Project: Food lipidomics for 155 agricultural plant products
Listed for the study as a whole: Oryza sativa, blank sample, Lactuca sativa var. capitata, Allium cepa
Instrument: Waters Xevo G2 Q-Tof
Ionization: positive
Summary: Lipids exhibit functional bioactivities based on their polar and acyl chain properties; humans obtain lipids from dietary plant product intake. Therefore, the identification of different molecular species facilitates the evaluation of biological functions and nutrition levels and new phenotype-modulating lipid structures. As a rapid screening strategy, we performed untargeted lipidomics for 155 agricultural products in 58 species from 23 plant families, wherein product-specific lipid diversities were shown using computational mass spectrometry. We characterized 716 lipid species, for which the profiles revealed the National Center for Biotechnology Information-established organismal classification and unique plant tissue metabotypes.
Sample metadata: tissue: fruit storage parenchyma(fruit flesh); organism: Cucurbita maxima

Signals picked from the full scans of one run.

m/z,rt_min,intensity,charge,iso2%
573.494,12.17,2.9e2,-,-
693.461,12.17,4.9e2,-,-
712.466,12.18,3.9e2,-,-
711.481,12.18,3.7e2,-,-
1016.866,12.18,5.8e2,-,-
169.140,12.18,3.0e2,-,-
689.488,12.18,3.9e2,-,-
198.158,12.19,7.6e2,-,-
170.131,12.19,9.8e2,-,-
130.047,12.19,2.6e2,-,-
762.624,12.19,2.4e2,-,-
199.173,12.20,2.8e2,-,-
241.204,12.20,2.6e2,-,-
1017.876,12.21,9.0e2,1,-
190.955,12.21,7.6e2,-,-
183.101,12.21,5.2e2,-,-
712.493,12.21,3.3e2,-,-
789.615,12.21,2.5e2,-,-
693.449,12.21,5.5e2,-,-
338.343,12.21,4.1e2,-,-
671.479,12.21,4.0e2,-,-
392.284,12.21,3.6e2,-,-
710.471,12.22,5.8e2,-,-
111.094,12.22,3.1e2,-,-
761.620,12.22,5.9e2,-,-
139.119,12.23,3.5e2,-,-
716.535,12.23,3.0e2,-,-
131.109,12.23,3.2e2,-,-
714.500,12.23,2.6e2,-,-
690.511,12.24,5.7e2,1,-
1016.857,12.24,7.8e2,-,-
338.344,12.24,3.5e2,-,-
695.459,12.24,2.4e2,-,-
762.631,12.25,4.5e2,-,-
761.633,12.25,3.9e2,-,-
118.088,12.25,2.6e2,-,-
149.934,12.25,9.6e2,-,-
789.629,12.25,3.2e2,-,-
1017.852,12.26,6.4e2,-,-
710.479,12.26,5.4e2,-,-
712.483,12.26,4.0e2,-,-
129.100,12.27,5.2e2,-,-
207.160,12.27,3.3e2,-,-
157.134,12.27,2.4e2,-,-
1059.799,12.28,3.8e2,-,-
338.338,12.28,2.6e2,-,-
392.287,12.28,7.0e2,-,-
413.264,12.28,2.9e2,-,-
691.507,12.28,2.8e2,-,-
573.486,12.28,2.6e2,-,-
673.477,12.30,2.9e2,-,-
573.470,12.30,2.5e2,-,-
167.029,12.31,5.5e2,-,-
209.075,12.31,4.9e2,-,-
761.598,12.31,6.9e2,-,-
279.161,12.32,3.7e2,-,-
158.153,12.32,2.5e2,-,-
209.077,12.32,4.0e2,-,-
671.471,12.32,2.6e2,1,-
241.200,12.33,5.0e2,-,-
711.480,12.33,2.8e2,-,-
130.051,12.33,2.4e2,-,-
971.936,12.33,3.6e2,-,-
149.023,12.33,7.5e2,-,-
1017.877,12.33,4.2e2,1,-
139.125,12.33,3.1e2,-,-
712.484,12.34,3.6e2,-,-
693.443,12.34,5.6e2,-,-
199.172,12.34,2.7e2,-,-
789.645,12.35,6.0e2,-,-
1016.847,12.35,3.9e2,-,-
693.464,12.35,3.3e2,-,-
695.474,12.35,3.1e2,-,-
758.563,12.35,2.4e2,-,-
690.495,12.35,5.2e2,-,-
392.284,12.36,5.0e2,-,-
716.517,12.36,3.0e2,-,-
710.463,12.37,6.5e2,-,-
573.487,12.37,2.9e2,-,-
169.133,12.38,4.3e2,-,-
762.627,12.38,2.7e2,-,-
712.491,12.38,4.8e2,-,-
279.161,12.39,4.4e2,-,-
167.039,12.39,6.2e2,-,-
190.964,12.40,7.3e2,-,-
691.512,12.40,2.7e2,-,-
688.487,12.40,1.0e3,-,-
970.939,12.40,4.0e2,-,-
761.607,12.40,3.3e2,1,-
167.033,12.40,4.8e2,-,-
170.136,12.40,4.1e2,-,-
129.104,12.40,4.1e2,-,-
149.023,12.41,6.4e2,-,-
1045.884,12.41,2.6e2,-,-
761.625,12.41,6.5e2,-,-
715.443,12.42,2.6e2,-,-
573.481,12.42,3.1e2,1,-
209.087,12.42,2.4e2,-,-
427.376,12.43,2.9e2,-,-
693.432,12.43,2.8e2,-,-
